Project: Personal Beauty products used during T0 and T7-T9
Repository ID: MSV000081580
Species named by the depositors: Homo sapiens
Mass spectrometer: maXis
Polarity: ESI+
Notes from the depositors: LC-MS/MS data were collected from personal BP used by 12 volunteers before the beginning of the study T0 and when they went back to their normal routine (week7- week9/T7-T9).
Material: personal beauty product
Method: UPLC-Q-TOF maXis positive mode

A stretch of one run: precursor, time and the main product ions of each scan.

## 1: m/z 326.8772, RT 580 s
       m/z         RA
=====================
   90.9782        100
  215.8859         88
  158.9655         84
  243.8835         73
  325.1481         66
  325.2772         66
  263.8991         63
  218.9226         54
  325.3166         54
  220.8505         51
  162.9887         49
  144.8203         47
  246.1801         47
  120.9907         46
  192.8703         46
  238.8815         44
  279.9065         44
  251.0385         42

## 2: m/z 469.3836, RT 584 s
       m/z         RA
=====================
  469.3866        100
  132.9885         34
  352.7945         32
  216.9224         31
  162.9024         31
  218.9233         31
  353.7948         31
  466.5403         30
  422.3611         29
  163.9088         28
  383.7697         28
  152.0005         27
  253.8751         27
  276.9023         27
  467.4900         25
  256.9091         24
  184.8892         24
  367.7550         24

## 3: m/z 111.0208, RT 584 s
       m/z         RA
=====================
   97.0114        100

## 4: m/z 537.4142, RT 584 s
       m/z         RA
=====================
  537.4097        100
  282.2778         18
  247.0110         13
  218.9289         10
  444.9008          9
  363.8015          9
  208.9157          9
  133.0827          9
  254.1417          8
  496.7346          8
  515.3329          7
  526.4488          7
  334.0015          7
  381.8101          7
  535.3119          6
  208.8956          6
  333.1991          6
  371.8117          6

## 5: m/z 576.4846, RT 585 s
       m/z         RA
=====================
  171.1394        100
  284.2619         71
  573.3920         70
  576.4828         64
  227.2009         61
  272.2056         48
  461.7931         42
  535.9929         42
  283.2629         40
  270.8167         39
  172.1532         39
  565.8817         38
  328.7974         37
   90.9794         36
  190.9086         36
  352.8586         36
  360.7367         36
  402.1252         34

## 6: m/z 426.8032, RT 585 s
       m/z         RA
=====================
   90.9775        100
  425.2903         97
  190.9025         93
  203.0299         93
  385.2517         90
  200.9984         87
  184.8931         85
  252.8661         82
  111.0490         75
  384.2340         72
  355.8074         70
  258.8793         67
  382.7352         60
  272.2122         50
  340.8411         43
  389.2067         40
  242.8420         27
  215.0459         23

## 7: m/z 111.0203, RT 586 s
       m/z         RA
=====================
  106.0166        100
   92.9526         62
  111.0239         62
  109.0179         58
   97.0094         55
  100.9531         45

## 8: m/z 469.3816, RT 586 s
       m/z         RA
=====================
  469.3839        100
  422.7747         18
  242.9288         17
  428.3357         17
  104.9732         16
  163.9091         16
  284.8200         15
  467.5480         15
  125.1281         14
  467.3662         14
  190.9004         14
  467.1788         13
  200.9561         13
  421.3453         13
  432.6790         13
  196.8655         12
  256.8746         12
  180.8728         11

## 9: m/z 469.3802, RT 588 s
       m/z         RA
=====================
  469.3851        100
  162.9101         47
  467.1609         29
  298.0977         28
  255.8460         27
  136.0691         26
  184.8889         26
   80.9509         24
  190.0222         24
  230.8828         23
  206.8917         22
  284.8182         21
  466.5319         21
  467.5446         21
  450.3933         20
  274.9541         20
  352.7984         20
  181.9622         19

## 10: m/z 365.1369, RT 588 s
       m/z         RA
=====================
  226.9530        100
  365.1411         93
  252.8721         78
  184.8862         71
  363.2136         42
  330.8332         38
  151.0071         32
  350.8482         32
  336.8884         31
   80.9455         30
  206.9032         30
  237.1045         29
  185.9771         29
  196.8652         27
  320.8645         20
  158.9608         16
  296.8667         16
  197.9377         12

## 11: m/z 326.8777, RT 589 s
       m/z         RA
=====================
   90.9761        100
  158.9618         88
  150.9558         66
  242.1327         65
  190.9989         58
  190.9055         55
  251.9119         55
  243.8838         50
  280.8996         48
  192.8773         47
  120.8706         42
  184.8862         41
  228.8994         40
  261.8937         40
  325.2057         40
  222.8701         39
  264.8787         39
  218.8992         38

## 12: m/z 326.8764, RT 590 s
       m/z         RA
=====================
   90.9745        100
  261.9102         44
  233.8980         42
  263.8958         41
  180.9178         40
  284.9085         36
  109.0197         36
  158.9626         36
  245.8816         36
  243.8866         35
  249.1804         34
  230.8614         34
  252.8971         34
  109.1007         33
  158.9857         33
  141.9281         32
  190.9082         32
  253.1153         32
